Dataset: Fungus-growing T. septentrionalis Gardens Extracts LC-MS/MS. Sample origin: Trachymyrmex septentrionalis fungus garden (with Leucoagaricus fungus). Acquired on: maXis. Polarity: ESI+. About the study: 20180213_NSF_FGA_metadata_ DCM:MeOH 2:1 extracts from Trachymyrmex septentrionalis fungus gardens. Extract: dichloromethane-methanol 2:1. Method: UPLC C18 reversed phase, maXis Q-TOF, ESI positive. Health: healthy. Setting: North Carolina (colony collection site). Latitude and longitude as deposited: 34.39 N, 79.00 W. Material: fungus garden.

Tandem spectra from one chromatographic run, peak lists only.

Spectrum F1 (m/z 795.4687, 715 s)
198.974: 33%; 226.944: 10%; 240.149: 17%; 311.212: 15%; 394.256: 12%; 404.988: 16%; 522.299: 11%; 525.318: 11%; 619.196: 13%; 639.519: 17%; 673.029: 12%; 693.266: 10%; 724.979: 12%; 727.486: 100%; 728.480: 30%; 729.397: 11%; 729.527: 19%; 753.397: 15%; 763.542: 13%; 772.829: 16%; 792.026: 12%; 793.479: 30%

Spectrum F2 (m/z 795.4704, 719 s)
133.969: 15%; 147.080: 15%; 154.992: 24%; 226.076: 11%; 229.005: 9%; 525.137: 13%; 561.193: 8%; 566.348: 10%; 589.021: 8%; 660.427: 10%; 666.975: 9%; 678.990: 12%; 727.478: 100%; 728.480: 35%; 729.451: 11%; 747.499: 9%; 757.028: 8%; 792.071: 13%; 793.041: 8%; 793.367: 9%; 793.501: 23%; 795.480: 17%

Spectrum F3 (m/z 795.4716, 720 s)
198.977: 8%; 243.019: 14%; 289.056: 10%; 306.084: 12%; 322.966: 11%; 379.143: 9%; 380.306: 9%; 407.307: 8%; 475.001: 12%; 475.294: 9%; 525.281: 13%; 579.539: 8%; 593.303: 12%; 615.003: 10%; 695.033: 9%; 705.523: 10%; 727.480: 100%; 728.482: 36%; 729.499: 18%; 747.460: 9%; 749.465: 11%; 793.479: 9%

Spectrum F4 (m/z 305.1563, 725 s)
303.137: 7%; 305.158: 100%

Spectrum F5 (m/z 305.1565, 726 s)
233.073: 9%; 241.918: 8%; 250.129: 7%; 259.013: 7%; 261.941: 6%; 275.098: 9%; 303.139: 11%; 305.157: 100%

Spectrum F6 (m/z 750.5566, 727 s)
212.985: 12%; 277.987: 13%; 328.148: 11%; 363.025: 12%; 396.059: 11%; 411.263: 11%; 439.235: 13%; 451.157: 10%; 453.216: 25%; 454.225: 29%; 455.957: 12%; 459.951: 15%; 579.359: 76%; 580.371: 45%; 611.066: 12%; 682.275: 19%; 705.506: 100%; 706.510: 76%; 707.512: 23%; 711.497: 13%; 746.496: 13%; 747.476: 16%

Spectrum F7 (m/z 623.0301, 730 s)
191.962: 7%; 229.922: 6%; 269.940: 9%; 274.941: 6%; 289.940: 14%; 333.955: 8%; 336.954: 8%; 351.962: 7%; 371.977: 7%; 373.986: 8%; 391.979: 10%; 393.969: 10%; 394.004: 10%; 415.964: 9%; 415.993: 7%; 455.985: 16%; 457.999: 6%; 475.996: 23%; 477.998: 32%; 540.000: 66%; 558.030: 22%; 623.026: 100%

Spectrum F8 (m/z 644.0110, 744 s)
133.925: 51%; 183.980: 63%; 232.890: 50%; 234.925: 56%; 236.050: 56%; 240.868: 67%; 250.861: 100%; 260.882: 58%; 283.901: 61%; 292.824: 68%; 297.064: 74%; 310.858: 93%; 347.178: 82%; 376.749: 83%; 397.781: 54%; 402.747: 56%; 423.977: 50%; 443.087: 69%; 461.093: 54%; 540.002: 62%; 573.313: 55%; 640.925: 77%

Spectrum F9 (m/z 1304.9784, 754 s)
96.068: 4%; 230.894: 3%; 232.889: 4%; 260.908: 6%; 305.905: 4%; 318.811: 4%; 506.775: 6%; 622.039: 7%; 683.958: 13%; 685.951: 6%; 701.962: 100%; 702.962: 21%; 703.891: 4%; 703.961: 32%; 704.966: 8%; 711.957: 40%; 712.968: 5%; 713.961: 14%; 851.921: 6%; 985.400: 4%; 1039.879: 3%; 1304.976: 20%

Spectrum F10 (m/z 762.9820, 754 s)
143.063: 10%; 234.858: 12%; 246.863: 13%; 340.843: 9%; 393.968: 11%; 477.990: 30%; 556.904: 10%; 567.936: 10%; 602.023: 49%; 622.050: 17%; 657.963: 10%; 661.995: 9%; 677.842: 13%; 677.964: 100%; 678.975: 39%; 693.967: 16%; 695.977: 55%; 720.934: 11%; 721.960: 63%; 722.958: 12%; 739.948: 18%; 740.001: 11%

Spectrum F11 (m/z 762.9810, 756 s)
247.938: 8%; 393.968: 15%; 447.897: 10%; 463.889: 9%; 467.891: 9%; 499.980: 9%; 540.017: 12%; 540.049: 8%; 582.051: 10%; 602.025: 33%; 622.036: 8%; 655.981: 9%; 657.965: 17%; 677.966: 100%; 678.966: 30%; 679.966: 8%; 695.979: 45%; 706.001: 12%; 719.953: 17%; 721.960: 73%; 722.956: 23%; 739.975: 19%

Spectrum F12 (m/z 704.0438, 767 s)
220.944: 6%; 231.908: 13%; 302.818: 16%; 317.972: 12%; 349.840: 10%; 415.970: 10%; 435.879: 11%; 445.216: 11%; 455.961: 7%; 458.351: 12%; 462.146: 7%; 516.734: 8%; 536.954: 14%; 544.643: 15%; 602.014: 13%; 621.469: 10%; 622.026: 10%; 622.398: 6%; 644.002: 100%; 644.289: 16%; 645.009: 21%; 686.326: 6%

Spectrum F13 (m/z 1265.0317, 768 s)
176.032: 5%; 177.983: 5%; 248.902: 8%; 252.891: 4%; 266.910: 6%; 318.889: 5%; 478.821: 5%; 487.170: 7%; 580.586: 4%; 622.023: 10%; 644.004: 100%; 645.012: 12%; 677.954: 4%; 706.968: 5%; 713.911: 5%; 739.979: 8%; 754.288: 5%; 815.571: 4%; 918.454: 4%; 944.144: 9%; 1132.161: 6%; 1165.812: 4%

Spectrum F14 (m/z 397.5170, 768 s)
113.964: 8%; 115.957: 100%; 133.971: 37%; 136.951: 15%; 149.054: 8%; 175.980: 9%; 187.919: 8%; 203.902: 8%; 255.953: 8%; 277.975: 16%; 286.979: 8%; 298.973: 23%; 308.975: 15%; 317.983: 12%; 328.977: 20%; 336.990: 19%; 337.980: 10%; 338.980: 8%; 347.996: 9%; 353.958: 9%; 393.971: 16%; 395.965: 14%

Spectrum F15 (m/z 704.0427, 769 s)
187.013: 9%; 230.893: 11%; 234.940: 13%; 254.909: 12%; 267.937: 10%; 316.815: 9%; 342.423: 9%; 371.226: 13%; 481.794: 8%; 497.991: 8%; 535.942: 11%; 586.692: 12%; 602.023: 11%; 605.711: 10%; 616.625: 8%; 619.509: 16%; 622.024: 10%; 623.031: 10%; 644.013: 100%; 645.016: 42%; 679.945: 9%; 685.980: 10%

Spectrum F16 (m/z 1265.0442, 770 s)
172.091: 9%; 246.856: 6%; 323.903: 6%; 564.865: 4%; 614.604: 4%; 622.013: 12%; 622.062: 4%; 623.029: 9%; 627.731: 6%; 643.941: 9%; 644.008: 100%; 645.020: 24%; 646.033: 6%; 697.998: 5%; 705.997: 6%; 739.954: 5%; 841.895: 4%; 852.873: 5%; 938.677: 6%; 1009.304: 6%; 1141.891: 4%; 1246.778: 4%

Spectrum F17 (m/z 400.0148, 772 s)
113.965: 8%; 115.959: 100%; 116.960: 10%; 116.972: 12%; 133.968: 40%; 175.975: 10%; 186.963: 7%; 227.926: 12%; 243.938: 11%; 247.931: 9%; 269.929: 8%; 271.929: 8%; 289.943: 7%; 291.932: 7%; 291.983: 8%; 298.986: 9%; 311.945: 9%; 313.944: 11%; 331.958: 8%; 373.965: 11%; 393.966: 10%; 397.967: 8%

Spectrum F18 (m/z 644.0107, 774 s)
287.832: 11%; 310.011: 9%; 332.954: 5%; 355.199: 9%; 435.998: 8%; 518.025: 6%; 519.016: 8%; 540.014: 8%; 562.004: 8%; 562.036: 8%; 582.016: 8%; 582.984: 12%; 602.021: 43%; 603.012: 15%; 603.251: 11%; 618.001: 9%; 619.971: 6%; 622.037: 9%; 639.959: 7%; 640.083: 6%; 640.976: 8%; 644.012: 100%

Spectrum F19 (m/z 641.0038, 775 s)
220.935: 12%; 269.936: 9%; 300.906: 10%; 308.849: 10%; 313.163: 7%; 345.108: 15%; 389.775: 12%; 399.875: 12%; 409.793: 10%; 455.994: 13%; 520.714: 9%; 574.622: 12%; 599.828: 12%; 602.014: 100%; 602.217: 9%; 603.027: 31%; 605.744: 6%; 613.773: 13%; 617.904: 10%; 622.024: 5%; 623.032: 12%; 641.001: 39%

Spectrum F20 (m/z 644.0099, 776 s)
188.002: 9%; 340.226: 6%; 353.007: 6%; 355.153: 6%; 389.242: 6%; 397.009: 6%; 436.994: 6%; 456.990: 5%; 457.971: 5%; 468.698: 10%; 542.679: 6%; 546.596: 7%; 558.012: 8%; 579.728: 6%; 582.013: 10%; 583.017: 6%; 599.555: 5%; 599.941: 7%; 602.032: 59%; 604.017: 7%; 637.957: 8%; 644.014: 100%

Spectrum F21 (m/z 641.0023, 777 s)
321.000: 12%; 382.777: 25%; 435.944: 12%; 459.990: 19%; 460.978: 17%; 463.263: 12%; 467.105: 21%; 473.718: 12%; 483.933: 21%; 485.698: 11%; 518.000: 12%; 519.987: 11%; 538.009: 11%; 553.694: 15%; 581.750: 16%; 582.029: 12%; 589.391: 13%; 601.878: 11%; 602.020: 100%; 604.038: 11%; 619.955: 26%; 641.000: 32%

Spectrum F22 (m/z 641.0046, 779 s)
230.898: 15%; 260.886: 25%; 414.929: 19%; 451.940: 19%; 455.986: 20%; 500.331: 9%; 519.996: 12%; 539.970: 8%; 571.963: 23%; 582.033: 13%; 597.750: 11%; 602.024: 100%; 603.029: 26%; 604.015: 9%; 623.008: 16%; 631.722: 7%

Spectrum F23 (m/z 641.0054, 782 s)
220.932: 11%; 254.904: 16%; 306.950: 21%; 393.972: 24%; 414.953: 12%; 414.977: 21%; 419.107: 15%; 469.124: 8%; 477.950: 12%; 478.001: 9%; 502.746: 8%; 505.717: 12%; 518.007: 16%; 519.993: 12%; 533.649: 10%; 575.968: 14%; 581.992: 14%; 597.963: 11%; 602.024: 100%; 602.082: 23%; 603.024: 52%; 604.037: 21%

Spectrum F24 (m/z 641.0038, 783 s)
138.859: 24%; 250.904: 16%; 263.976: 24%; 341.023: 24%; 356.870: 19%; 357.837: 24%; 429.150: 15%; 437.720: 16%; 455.824: 18%; 456.010: 18%; 511.128: 16%; 530.673: 22%; 538.011: 14%; 541.844: 23%; 545.804: 15%; 582.014: 21%; 587.395: 27%; 602.028: 100%; 602.993: 16%; 622.026: 33%; 636.188: 18%; 638.955: 14%

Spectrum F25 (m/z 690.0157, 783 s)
163.029: 11%; 205.958: 12%; 311.954: 9%; 334.936: 10%; 456.023: 10%; 457.979: 11%; 478.006: 16%; 478.040: 9%; 517.983: 9%; 540.006: 49%; 540.997: 11%; 583.017: 12%; 588.289: 13%; 602.026: 100%; 609.005: 11%; 622.029: 13%; 648.986: 12%; 650.004: 19%; 655.970: 10%; 656.114: 11%; 658.003: 11%; 675.948: 45%

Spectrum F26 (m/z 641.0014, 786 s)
158.967: 14%; 324.964: 13%; 345.855: 15%; 443.826: 13%; 444.401: 9%; 521.728: 13%; 547.655: 9%; 548.062: 8%; 574.027: 8%; 580.919: 9%; 581.790: 11%; 582.029: 8%; 583.012: 13%; 602.026: 100%; 602.738: 10%; 603.028: 21%; 619.942: 9%; 619.980: 18%; 622.057: 9%; 627.286: 9%; 631.000: 14%; 640.994: 14%

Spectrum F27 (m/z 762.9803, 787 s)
240.900: 13%; 267.131: 10%; 309.954: 12%; 311.948: 11%; 354.962: 11%; 361.874: 14%; 435.988: 12%; 499.992: 10%; 539.983: 19%; 582.056: 11%; 597.973: 14%; 602.023: 72%; 621.984: 11%; 639.955: 11%; 677.964: 100%; 678.985: 18%; 693.962: 13%; 695.976: 56%; 719.974: 12%; 721.950: 62%; 739.955: 29%; 745.977: 11%

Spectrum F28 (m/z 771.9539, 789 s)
147.062: 19%; 152.085: 17%; 164.985: 18%; 168.938: 19%; 342.851: 17%; 415.972: 19%; 435.971: 20%; 457.982: 21%; 477.990: 26%; 478.932: 17%; 520.003: 41%; 540.022: 56%; 582.029: 47%; 602.022: 100%; 603.032: 24%; 622.030: 58%; 623.026: 20%; 673.885: 17%; 691.914: 17%; 709.934: 30%; 711.920: 25%; 729.954: 28%

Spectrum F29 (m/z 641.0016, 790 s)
285.896: 12%; 292.980: 22%; 311.992: 16%; 331.946: 14%; 337.099: 12%; 351.955: 17%; 358.808: 17%; 393.966: 15%; 455.971: 10%; 490.004: 14%; 509.731: 10%; 523.008: 9%; 569.780: 14%; 575.656: 18%; 582.009: 19%; 582.046: 12%; 584.013: 13%; 602.023: 100%; 603.018: 36%; 622.029: 11%

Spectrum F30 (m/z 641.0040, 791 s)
191.952: 18%; 293.694: 10%; 374.022: 10%; 399.365: 5%; 459.979: 5%; 491.942: 16%; 518.020: 7%; 521.942: 7%; 521.978: 16%; 522.018: 7%; 534.005: 12%; 537.994: 6%; 538.023: 7%; 539.998: 12%; 561.963: 14%; 576.704: 15%; 586.799: 7%; 602.018: 100%; 603.008: 10%; 637.951: 7%; 641.012: 12%

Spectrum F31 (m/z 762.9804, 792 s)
333.991: 8%; 373.967: 17%; 379.891: 8%; 449.949: 8%; 496.995: 8%; 540.001: 15%; 550.185: 11%; 602.017: 47%; 603.036: 10%; 644.010: 15%; 675.962: 12%; 677.966: 100%; 678.960: 10%; 678.987: 16%; 693.999: 12%; 695.978: 62%; 706.974: 8%; 719.957: 20%; 721.955: 82%; 722.958: 24%; 739.985: 30%; 740.994: 10%

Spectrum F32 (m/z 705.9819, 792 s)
413.967: 9%; 415.972: 11%; 442.696: 8%; 455.982: 20%; 473.947: 19%; 496.999: 10%; 515.945: 8%; 516.776: 10%; 541.675: 14%; 558.035: 8%; 601.982: 14%; 602.030: 45%; 611.017: 8%; 622.015: 11%; 622.054: 17%; 644.008: 100%; 644.059: 22%; 645.003: 33%; 655.940: 11%; 666.966: 12%; 685.979: 16%; 705.973: 19%

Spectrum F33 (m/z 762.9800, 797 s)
140.062: 11%; 275.079: 10%; 353.975: 11%; 475.986: 10%; 476.983: 10%; 481.997: 10%; 540.006: 19%; 564.050: 9%; 602.019: 51%; 603.023: 9%; 644.001: 12%; 675.960: 11%; 677.875: 11%; 677.971: 100%; 678.974: 17%; 695.975: 63%; 696.163: 9%; 696.976: 20%; 705.977: 18%; 721.970: 34%; 723.952: 10%; 739.963: 17%

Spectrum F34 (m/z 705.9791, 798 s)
161.049: 10%; 306.877: 5%; 356.223: 13%; 513.946: 6%; 518.982: 10%; 538.011: 10%; 556.740: 7%; 561.395: 5%; 565.783: 6%; 573.966: 5%; 582.017: 10%; 583.033: 5%; 586.045: 8%; 602.026: 31%; 602.953: 12%; 622.018: 7%; 639.984: 9%; 644.015: 100%; 645.023: 16%; 686.962: 5%; 687.968: 5%; 705.986: 41%

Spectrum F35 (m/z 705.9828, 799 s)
386.811: 5%; 394.026: 16%; 413.823: 12%; 473.528: 16%; 553.682: 21%; 576.263: 8%; 582.026: 24%; 602.014: 66%; 603.040: 7%; 618.004: 9%; 638.004: 7%; 638.997: 11%; 639.981: 7%; 641.435: 7%; 643.968: 11%; 644.009: 100%; 645.010: 10%; 659.957: 7%; 685.973: 39%; 705.986: 69%

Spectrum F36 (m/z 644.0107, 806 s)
228.971: 6%; 257.791: 6%; 330.991: 6%; 332.897: 8%; 369.805: 10%; 412.952: 11%; 415.978: 8%; 425.990: 5%; 436.945: 8%; 479.991: 8%; 502.750: 7%; 533.752: 10%; 539.037: 7%; 542.003: 9%; 554.643: 7%; 568.721: 8%; 579.950: 7%; 595.734: 6%; 602.028: 44%; 603.022: 10%; 603.235: 5%; 644.012: 100%

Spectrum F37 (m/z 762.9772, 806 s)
217.866: 10%; 393.966: 13%; 405.916: 12%; 413.980: 10%; 477.992: 9%; 516.620: 9%; 519.990: 12%; 540.014: 34%; 547.923: 14%; 570.904: 11%; 602.018: 61%; 622.038: 19%; 677.965: 83%; 678.195: 14%; 695.973: 45%; 706.998: 11%; 721.951: 100%; 722.996: 29%; 725.576: 13%; 739.969: 29%; 740.942: 10%; 757.961: 10%

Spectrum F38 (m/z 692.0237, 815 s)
227.911: 10%; 228.951: 16%; 269.993: 9%; 311.948: 12%; 433.885: 8%; 477.981: 10%; 504.778: 13%; 508.925: 12%; 519.976: 8%; 526.903: 11%; 540.001: 23%; 581.985: 9%; 583.028: 12%; 594.671: 8%; 602.022: 100%; 622.030: 21%; 648.968: 13%; 650.000: 16%; 651.498: 13%; 657.990: 10%; 667.993: 17%; 675.940: 16%

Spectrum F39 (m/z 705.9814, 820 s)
239.933: 8%; 320.950: 6%; 477.803: 7%; 477.983: 8%; 510.711: 12%; 518.921: 14%; 538.008: 6%; 542.018: 8%; 556.756: 7%; 582.013: 23%; 602.029: 72%; 602.079: 8%; 603.041: 10%; 619.998: 7%; 639.977: 6%; 640.983: 11%; 644.010: 100%; 645.016: 28%; 666.075: 8%; 685.853: 7%; 685.987: 20%; 705.977: 79%

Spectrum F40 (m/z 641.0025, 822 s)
298.989: 11%; 372.864: 11%; 420.819: 5%; 429.079: 6%; 435.972: 11%; 497.761: 5%; 500.988: 9%; 522.019: 13%; 541.009: 8%; 541.612: 3%; 562.058: 5%; 581.997: 9%; 600.568: 4%; 602.032: 100%; 602.931: 12%; 603.018: 8%; 622.022: 12%

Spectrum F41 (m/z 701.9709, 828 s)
390.781: 16%; 517.020: 11%; 564.920: 8%; 582.018: 8%; 596.963: 9%; 602.016: 18%; 637.963: 11%; 643.908: 6%; 644.007: 100%; 645.008: 6%; 659.740: 4%; 668.036: 6%; 675.932: 13%

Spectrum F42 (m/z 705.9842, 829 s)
297.989: 17%; 331.953: 11%; 367.909: 9%; 393.965: 9%; 394.895: 12%; 402.803: 15%; 480.806: 12%; 539.995: 8%; 553.948: 8%; 582.017: 20%; 602.019: 29%; 622.024: 16%; 622.983: 10%; 637.995: 11%; 638.988: 9%; 644.013: 100%; 644.980: 10%; 645.037: 16%; 659.974: 15%; 685.967: 17%; 686.981: 9%; 705.982: 43%

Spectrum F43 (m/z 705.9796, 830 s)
129.925: 10%; 332.906: 10%; 396.883: 10%; 411.924: 14%; 419.008: 13%; 455.993: 14%; 529.747: 6%; 554.645: 11%; 562.028: 8%; 582.014: 20%; 584.869: 10%; 601.944: 10%; 602.014: 28%; 603.039: 8%; 622.045: 16%; 642.911: 12%; 643.627: 13%; 644.012: 100%; 645.019: 15%; 665.978: 9%; 685.971: 15%; 705.971: 67%

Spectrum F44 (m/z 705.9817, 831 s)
384.871: 13%; 489.945: 13%; 501.009: 16%; 513.956: 11%; 555.942: 10%; 556.006: 9%; 582.036: 15%; 599.988: 11%; 602.019: 35%; 602.047: 39%; 603.028: 12%; 617.980: 10%; 639.946: 10%; 639.989: 10%; 644.004: 100%; 644.123: 11%; 644.828: 10%; 645.006: 27%; 677.990: 10%; 685.962: 12%; 703.072: 11%; 705.979: 70%

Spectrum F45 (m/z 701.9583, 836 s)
290.919: 14%; 340.859: 15%; 438.882: 19%; 514.762: 10%; 535.710: 12%; 538.013: 14%; 541.003: 11%; 562.721: 9%; 582.061: 13%; 602.034: 39%; 620.746: 7%; 623.757: 13%; 640.003: 8%; 644.015: 100%; 645.010: 20%; 677.960: 11%; 685.817: 11%; 685.978: 8%; 687.749: 5%

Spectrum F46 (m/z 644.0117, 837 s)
270.971: 15%; 279.978: 12%; 288.782: 7%; 310.996: 12%; 321.916: 9%; 349.956: 4%; 411.049: 7%; 413.891: 5%; 456.029: 11%; 476.973: 11%; 520.001: 10%; 521.971: 13%; 538.012: 19%; 542.033: 10%; 582.021: 19%; 582.926: 8%; 602.022: 100%; 603.983: 16%; 604.085: 5%; 639.970: 9%; 644.011: 92%

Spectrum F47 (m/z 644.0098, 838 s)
125.986: 10%; 222.904: 8%; 287.958: 15%; 311.860: 9%; 359.690: 8%; 371.990: 10%; 373.979: 15%; 393.263: 9%; 393.980: 9%; 439.964: 8%; 443.194: 10%; 471.912: 8%; 518.015: 12%; 537.985: 8%; 540.008: 15%; 582.023: 12%; 601.967: 9%; 602.026: 43%; 603.016: 21%; 623.007: 13%; 641.976: 11%; 644.008: 100%

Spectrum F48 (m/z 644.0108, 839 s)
138.967: 13%; 171.953: 14%; 262.923: 10%; 312.932: 12%; 322.812: 13%; 370.959: 9%; 413.974: 10%; 435.960: 9%; 459.766: 13%; 460.975: 11%; 499.993: 10%; 538.008: 10%; 540.006: 10%; 541.005: 12%; 542.005: 15%; 582.023: 19%; 584.031: 14%; 602.017: 100%; 603.023: 26%; 617.998: 13%; 639.979: 12%; 644.009: 73%
